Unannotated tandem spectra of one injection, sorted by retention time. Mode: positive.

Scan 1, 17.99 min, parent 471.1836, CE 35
    m/z=262.9871, I=100
    m/z=295.0860, I=69
    m/z=339.0194, I=66
    m/z=425.1205, I=47
    m/z=453.2274, I=42
    m/z=341.1998, I=40
    m/z=208.9072, I=15
    m/z=366.0594, I=15
    m/z=261.9073, I=14
    m/z=223.0713, I=12

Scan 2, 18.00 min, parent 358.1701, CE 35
    m/z=294.8781, I=100
    m/z=340.8394, I=50
    m/z=258.9674, I=31
    m/z=339.8560, I=13
    m/z=258.1864, I=13
    m/z=208.8829, I=11
    m/z=114.8889, I=6
    m/z=241.0254, I=3
    m/z=178.7921, I=3
    m/z=150.0745, I=2

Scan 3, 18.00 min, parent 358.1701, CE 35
    m/z=294.9329, I=100
    m/z=340.7185, I=47
    m/z=258.8484, I=31
    m/z=208.9285, I=13
    m/z=296.0067, I=11
    m/z=341.7607, I=8
    m/z=258.0603, I=7
    m/z=293.8116, I=7
    m/z=339.6884, I=7
    m/z=114.9969, I=5

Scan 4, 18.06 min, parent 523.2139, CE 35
    m/z=182.9996, I=100
    m/z=164.9698, I=19
    m/z=315.1006, I=3

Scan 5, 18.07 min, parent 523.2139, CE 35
    m/z=183.0120, I=100
    m/z=164.9301, I=17
    m/z=184.0285, I=15
    m/z=395.2537, I=8
    m/z=166.0268, I=3
    m/z=345.0988, I=3
    m/z=185.1186, I=2

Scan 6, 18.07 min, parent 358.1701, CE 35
    m/z=294.9608, I=100
    m/z=340.7584, I=58
    m/z=258.7797, I=38
    m/z=294.3189, I=15
    m/z=208.7897, I=13
    m/z=295.9584, I=12
    m/z=114.9828, I=8
    m/z=257.8121, I=5
    m/z=341.8824, I=4
    m/z=162.8299, I=3

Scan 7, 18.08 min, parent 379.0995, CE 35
    m/z=361.0940, I=100
    m/z=247.0872, I=94
    m/z=359.9931, I=43
    m/z=333.1573, I=23
    m/z=272.3130, I=18
    m/z=317.0557, I=16
    m/z=289.0945, I=15
    m/z=335.0718, I=15
    m/z=271.0327, I=14
    m/z=273.0992, I=13

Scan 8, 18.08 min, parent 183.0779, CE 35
    m/z=165.0835, I=100
    m/z=137.0351, I=25

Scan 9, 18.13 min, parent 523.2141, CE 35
    m/z=182.9870, I=100
    m/z=184.0181, I=26
    m/z=165.0173, I=17
    m/z=166.0110, I=7
    m/z=394.0410, I=5
    m/z=353.2054, I=4
    m/z=361.7661, I=3

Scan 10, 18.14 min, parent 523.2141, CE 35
    m/z=182.9844, I=100
    m/z=184.0880, I=20
    m/z=164.9560, I=17
    m/z=395.0950, I=8
    m/z=185.0858, I=2

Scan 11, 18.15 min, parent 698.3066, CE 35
    m/z=563.2066, I=100
    m/z=681.0488, I=92
    m/z=357.1293, I=83
    m/z=295.0181, I=75
    m/z=601.3869, I=44
    m/z=566.8693, I=40
    m/z=609.3646, I=39
    m/z=296.0513, I=38
    m/z=595.3119, I=36
    m/z=395.3819, I=31

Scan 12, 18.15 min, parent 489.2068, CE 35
    m/z=471.0984, I=100
    m/z=359.1101, I=96
    m/z=149.0449, I=86
    m/z=424.5117, I=77
    m/z=445.2630, I=51
    m/z=315.2153, I=48
    m/z=470.3149, I=20
    m/z=442.3122, I=18
    m/z=349.4206, I=16
    m/z=145.1191, I=16

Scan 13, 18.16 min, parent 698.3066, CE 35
    m/z=566.2493, I=100
    m/z=563.3821, I=44
    m/z=654.5602, I=40
    m/z=434.0302, I=30
    m/z=536.4105, I=26
    m/z=564.2267, I=21

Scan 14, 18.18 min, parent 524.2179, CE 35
    m/z=183.0779, I=100
    m/z=184.0538, I=29
    m/z=164.9366, I=17
    m/z=166.1381, I=7
    m/z=394.1198, I=6
    m/z=315.3124, I=3
    m/z=505.1528, I=3

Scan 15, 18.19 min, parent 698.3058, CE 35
    m/z=567.4792, I=100
    m/z=569.4208, I=47
    m/z=437.3062, I=28
    m/z=533.2115, I=20
    m/z=530.8077, I=13
    m/z=554.3629, I=10

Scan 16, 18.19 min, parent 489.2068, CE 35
    m/z=149.0270, I=100
    m/z=359.0660, I=58
    m/z=445.4720, I=45
    m/z=471.1107, I=40
    m/z=443.0462, I=36
    m/z=470.3775, I=28
    m/z=391.1519, I=26
    m/z=407.3849, I=19
    m/z=468.9538, I=16
    m/z=356.9882, I=16

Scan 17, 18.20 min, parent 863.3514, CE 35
    m/z=801.6498, I=100
    m/z=816.5338, I=77
    m/z=615.6177, I=72
    m/z=781.4763, I=69
    m/z=764.9089, I=64

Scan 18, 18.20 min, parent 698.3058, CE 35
    m/z=654.1324, I=100
    m/z=489.6517, I=80
    m/z=361.0402, I=55
    m/z=247.2395, I=51
    m/z=680.0522, I=47
    m/z=608.3310, I=39
    m/z=607.2744, I=39

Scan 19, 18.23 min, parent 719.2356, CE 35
    m/z=395.2380, I=100
    m/z=489.0414, I=100
    m/z=589.4935, I=67
    m/z=588.6450, I=63
    m/z=436.9329, I=42
    m/z=493.3757, I=42
    m/z=621.2110, I=38
    m/z=537.0448, I=34
    m/z=526.9712, I=31
    m/z=567.3516, I=14

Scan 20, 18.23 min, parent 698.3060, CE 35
    m/z=566.4793, I=100
    m/z=477.2534, I=93
    m/z=551.1833, I=80
    m/z=684.0461, I=77
    m/z=359.2171, I=60
    m/z=681.1312, I=55
    m/z=426.4831, I=53
    m/z=614.8558, I=41
    m/z=516.9651, I=22
    m/z=506.9066, I=21

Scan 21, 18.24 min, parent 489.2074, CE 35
    m/z=148.9783, I=100
    m/z=359.1560, I=65
    m/z=315.2391, I=49
    m/z=471.2360, I=29
    m/z=423.7982, I=27
    m/z=175.0092, I=25
    m/z=182.9835, I=18
    m/z=445.3350, I=14
    m/z=385.2977, I=14
    m/z=305.3572, I=13

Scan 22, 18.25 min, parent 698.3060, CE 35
    m/z=565.8228, I=100
    m/z=568.2060, I=77
    m/z=508.2616, I=64
    m/z=680.6279, I=59
    m/z=515.7446, I=57
    m/z=524.1569, I=57
    m/z=481.3185, I=51
    m/z=512.3569, I=48
    m/z=622.2018, I=35
    m/z=410.2180, I=34

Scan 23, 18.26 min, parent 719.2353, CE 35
    m/z=620.4944, I=100
    m/z=527.2390, I=33
    m/z=398.6891, I=32
    m/z=394.9340, I=24
    m/z=333.2805, I=24
    m/z=701.4247, I=19
    m/z=683.0182, I=15

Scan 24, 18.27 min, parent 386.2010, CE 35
    m/z=295.0439, I=100
    m/z=258.8846, I=64
    m/z=115.0656, I=43
    m/z=281.8727, I=25
    m/z=205.2437, I=19
    m/z=368.3511, I=18
    m/z=296.1760, I=17
    m/z=273.0905, I=15
    m/z=253.7672, I=13
    m/z=315.1222, I=12

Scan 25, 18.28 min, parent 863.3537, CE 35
    m/z=423.3535, I=100
    m/z=780.9864, I=79
    m/z=801.6111, I=73
    m/z=325.3794, I=40
    m/z=637.2244, I=30

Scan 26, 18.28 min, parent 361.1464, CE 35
    m/z=342.8202, I=100
    m/z=324.8829, I=99
    m/z=294.2302, I=43
    m/z=315.1528, I=30
    m/z=271.0574, I=29
    m/z=280.1164, I=25
    m/z=288.8480, I=19
    m/z=341.6838, I=15
    m/z=280.7603, I=14
    m/z=295.2434, I=12

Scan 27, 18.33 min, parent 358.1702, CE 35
    m/z=295.1324, I=100
    m/z=340.7394, I=69
    m/z=258.8589, I=48
    m/z=208.9275, I=12
    m/z=115.0143, I=10
    m/z=339.9390, I=7
    m/z=162.8964, I=4
    m/z=339.0506, I=3
    m/z=226.1088, I=3
    m/z=257.8034, I=3

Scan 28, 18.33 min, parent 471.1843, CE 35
    m/z=339.0547, I=100
    m/z=425.2087, I=82
    m/z=294.9557, I=59
    m/z=452.9738, I=35
    m/z=263.0694, I=33
    m/z=340.9421, I=33
    m/z=267.0191, I=29
    m/z=407.2802, I=17
    m/z=241.0643, I=13
    m/z=209.0883, I=13

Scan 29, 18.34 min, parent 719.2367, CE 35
    m/z=701.1975, I=100
    m/z=589.2815, I=64
    m/z=379.1502, I=42
    m/z=527.0419, I=39

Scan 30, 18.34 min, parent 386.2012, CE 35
    m/z=368.1619, I=100
    m/z=324.2864, I=71
    m/z=340.2704, I=58
    m/z=295.0586, I=51
    m/z=314.3912, I=49
    m/z=366.1026, I=42
    m/z=315.3481, I=33
    m/z=208.8385, I=33
    m/z=340.9471, I=21
    m/z=358.1337, I=18

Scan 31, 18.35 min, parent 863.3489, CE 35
    m/z=641.0334, I=100
    m/z=817.1230, I=67
    m/z=773.1740, I=46
    m/z=670.8340, I=45

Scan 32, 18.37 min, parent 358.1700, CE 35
    m/z=294.8573, I=100
    m/z=258.8665, I=27
    m/z=208.9613, I=10
    m/z=114.9917, I=7
    m/z=257.8651, I=4
    m/z=225.9770, I=3
    m/z=208.2433, I=3
    m/z=241.1381, I=2

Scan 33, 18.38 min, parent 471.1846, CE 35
    m/z=338.9531, I=100
    m/z=425.2652, I=91
    m/z=262.7167, I=79
    m/z=267.0247, I=37
    m/z=340.9327, I=32
    m/z=379.2310, I=31
    m/z=453.2558, I=27
    m/z=295.0310, I=24
    m/z=323.1198, I=21
    m/z=435.2041, I=18

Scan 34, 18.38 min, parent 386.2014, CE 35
    m/z=367.9989, I=100
    m/z=294.9764, I=77
    m/z=324.3802, I=60
    m/z=340.0507, I=42
    m/z=273.2481, I=36
    m/z=340.6682, I=34
    m/z=277.0061, I=31
    m/z=274.2950, I=20
    m/z=133.0125, I=17
    m/z=256.2988, I=15

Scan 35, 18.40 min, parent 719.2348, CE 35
    m/z=676.4349, I=100
    m/z=497.8912, I=100
    m/z=397.1464, I=92
    m/z=588.0110, I=75
    m/z=557.0063, I=74
    m/z=527.2649, I=43

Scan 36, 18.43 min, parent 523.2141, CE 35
    m/z=183.0325, I=100
    m/z=165.0104, I=15
    m/z=315.1320, I=4

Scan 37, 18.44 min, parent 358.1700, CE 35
    m/z=294.9716, I=100
    m/z=340.8102, I=46
    m/z=258.8519, I=40
    m/z=294.3182, I=26
    m/z=340.1030, I=16
    m/z=208.9254, I=12
    m/z=114.9404, I=8
    m/z=257.9009, I=6
    m/z=178.7826, I=3
    m/z=226.0388, I=2

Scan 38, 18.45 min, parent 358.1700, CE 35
    m/z=294.8949, I=100
    m/z=340.7116, I=57
    m/z=258.7588, I=34
    m/z=208.9470, I=11
    m/z=296.0280, I=11
    m/z=339.8729, I=8
    m/z=294.0482, I=8
    m/z=114.9580, I=6
    m/z=341.7334, I=5
    m/z=259.8978, I=4

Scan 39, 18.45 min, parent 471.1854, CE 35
    m/z=338.9469, I=100
    m/z=425.2113, I=51
    m/z=262.8487, I=49
    m/z=340.9803, I=33
    m/z=295.0713, I=32
    m/z=323.2327, I=31
    m/z=267.1237, I=20
    m/z=379.2122, I=14
    m/z=411.3982, I=11
    m/z=276.8409, I=10

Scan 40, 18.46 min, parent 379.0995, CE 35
    m/z=247.0804, I=100
    m/z=361.2853, I=68
    m/z=217.0597, I=16
    m/z=332.2500, I=15
    m/z=333.2677, I=12
    m/z=313.0387, I=11
    m/z=264.7820, I=11
    m/z=351.1368, I=9
    m/z=323.0822, I=8
    m/z=181.0925, I=7

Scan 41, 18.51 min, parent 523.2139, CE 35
    m/z=183.0949, I=100
    m/z=164.9947, I=17
    m/z=315.2141, I=3

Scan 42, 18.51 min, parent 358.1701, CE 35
    m/z=294.9854, I=100
    m/z=340.7944, I=59
    m/z=258.9187, I=29
    m/z=294.2866, I=15
    m/z=208.9042, I=13
    m/z=296.1187, I=10
    m/z=258.1045, I=10
    m/z=114.9706, I=7
    m/z=339.7216, I=7
    m/z=178.8327, I=3

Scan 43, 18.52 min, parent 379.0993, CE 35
    m/z=247.1501, I=100
    m/z=361.2352, I=62
    m/z=333.1882, I=13
    m/z=307.0119, I=13
    m/z=360.3711, I=10
    m/z=331.0554, I=9
    m/z=249.2576, I=7
    m/z=313.7637, I=6
    m/z=277.1830, I=6
    m/z=323.0642, I=5

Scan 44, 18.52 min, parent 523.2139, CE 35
    m/z=182.9828, I=100
    m/z=165.0516, I=17
    m/z=184.0410, I=13
    m/z=395.1986, I=12
    m/z=345.0615, I=3
    m/z=166.0749, I=3
    m/z=185.0770, I=3

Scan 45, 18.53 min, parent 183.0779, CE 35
    m/z=164.9883, I=100
    m/z=137.0632, I=23

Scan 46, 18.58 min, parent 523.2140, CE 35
    m/z=182.9997, I=100
    m/z=165.0343, I=15
    m/z=315.0840, I=3

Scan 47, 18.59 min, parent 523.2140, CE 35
    m/z=182.9719, I=100
    m/z=184.1229, I=32
    m/z=164.9318, I=14
    m/z=394.1313, I=7
    m/z=353.2037, I=5
    m/z=166.0474, I=4
    m/z=315.1548, I=4
    m/z=346.1320, I=3
    m/z=353.8368, I=2

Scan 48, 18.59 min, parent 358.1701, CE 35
    m/z=295.0092, I=100
    m/z=340.7027, I=65
    m/z=258.8153, I=45
    m/z=294.2851, I=26
    m/z=208.8976, I=11
    m/z=295.9565, I=10
    m/z=115.0003, I=9
    m/z=341.7560, I=7
    m/z=178.9400, I=4
    m/z=227.0979, I=4

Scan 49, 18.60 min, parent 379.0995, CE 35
    m/z=247.0785, I=100
    m/z=361.2326, I=54
    m/z=264.7541, I=22
    m/z=333.2203, I=14
    m/z=369.3746, I=13
    m/z=360.1189, I=9
    m/z=363.4164, I=8
    m/z=149.0044, I=5
    m/z=282.3072, I=5
    m/z=301.2815, I=5

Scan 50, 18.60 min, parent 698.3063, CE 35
    m/z=681.2894, I=100
    m/z=519.0044, I=39
    m/z=669.7171, I=26
    m/z=606.7644, I=20
    m/z=601.4537, I=16
    m/z=453.4518, I=16
    m/z=488.9608, I=14
    m/z=654.1053, I=9

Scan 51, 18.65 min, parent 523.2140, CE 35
    m/z=183.0079, I=100
    m/z=164.9678, I=18
    m/z=184.0957, I=13
    m/z=395.1909, I=12
    m/z=166.0765, I=3
    m/z=185.0625, I=3

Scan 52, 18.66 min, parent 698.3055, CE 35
    m/z=475.0461, I=100
    m/z=649.1888, I=86
    m/z=489.3488, I=63
    m/z=461.3580, I=61
    m/z=421.2701, I=49
    m/z=416.9239, I=14

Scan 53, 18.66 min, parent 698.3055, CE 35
    m/z=556.1110, I=100
    m/z=680.3378, I=62
    m/z=389.0157, I=48
    m/z=655.0056, I=45
    m/z=653.4687, I=15

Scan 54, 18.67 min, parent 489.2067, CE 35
    m/z=149.0374, I=100
    m/z=359.0388, I=37
    m/z=424.8829, I=34
    m/z=360.2139, I=25
    m/z=399.0301, I=24
    m/z=315.1378, I=19
    m/z=393.2010, I=15
    m/z=400.9837, I=14
    m/z=427.3618, I=10
    m/z=313.3011, I=10

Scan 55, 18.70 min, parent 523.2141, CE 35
    m/z=183.0357, I=100
    m/z=184.1015, I=41
    m/z=165.0320, I=14
    m/z=394.0466, I=7
    m/z=353.8475, I=7
    m/z=166.0879, I=6
    m/z=391.8153, I=4
    m/z=353.0341, I=3
    m/z=315.0105, I=3
    m/z=364.1063, I=3

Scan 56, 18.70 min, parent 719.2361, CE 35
    m/z=482.0978, I=100
    m/z=537.2828, I=83
    m/z=495.0508, I=74
    m/z=652.0673, I=64
    m/z=557.3041, I=52
    m/z=589.5958, I=46
    m/z=319.1390, I=31

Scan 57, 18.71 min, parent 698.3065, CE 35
    m/z=567.4970, I=100
    m/z=669.4069, I=33
    m/z=262.9586, I=32
    m/z=536.9074, I=22
    m/z=564.1920, I=22
    m/z=653.2284, I=19
    m/z=358.8677, I=14

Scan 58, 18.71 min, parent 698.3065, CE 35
    m/z=652.0530, I=100
    m/z=452.9911, I=72
    m/z=497.9012, I=51
    m/z=567.9554, I=47
    m/z=418.1047, I=44
    m/z=501.6106, I=42
    m/z=679.4503, I=26

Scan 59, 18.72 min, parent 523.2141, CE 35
    m/z=183.0334, I=100
    m/z=184.0553, I=14
    m/z=164.9727, I=14
    m/z=395.1897, I=12
    m/z=184.9984, I=3
    m/z=166.0228, I=3

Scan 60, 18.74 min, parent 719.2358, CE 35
    m/z=631.0553, I=100
    m/z=395.0411, I=70
    m/z=365.1766, I=67
    m/z=587.1382, I=52
    m/z=501.0748, I=50
    m/z=497.3701, I=49
    m/z=527.4213, I=42

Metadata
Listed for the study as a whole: Petroselinum crispum, blank sample
Mass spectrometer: LTQ-FT (Thermo Fisher Scientific)
This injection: cultivar: Paramount; organism: Petroselinum crispum; tissue: root; treatment: cultivation shelf grown, 15N labeled
Study: LC-MS analysis of parsley
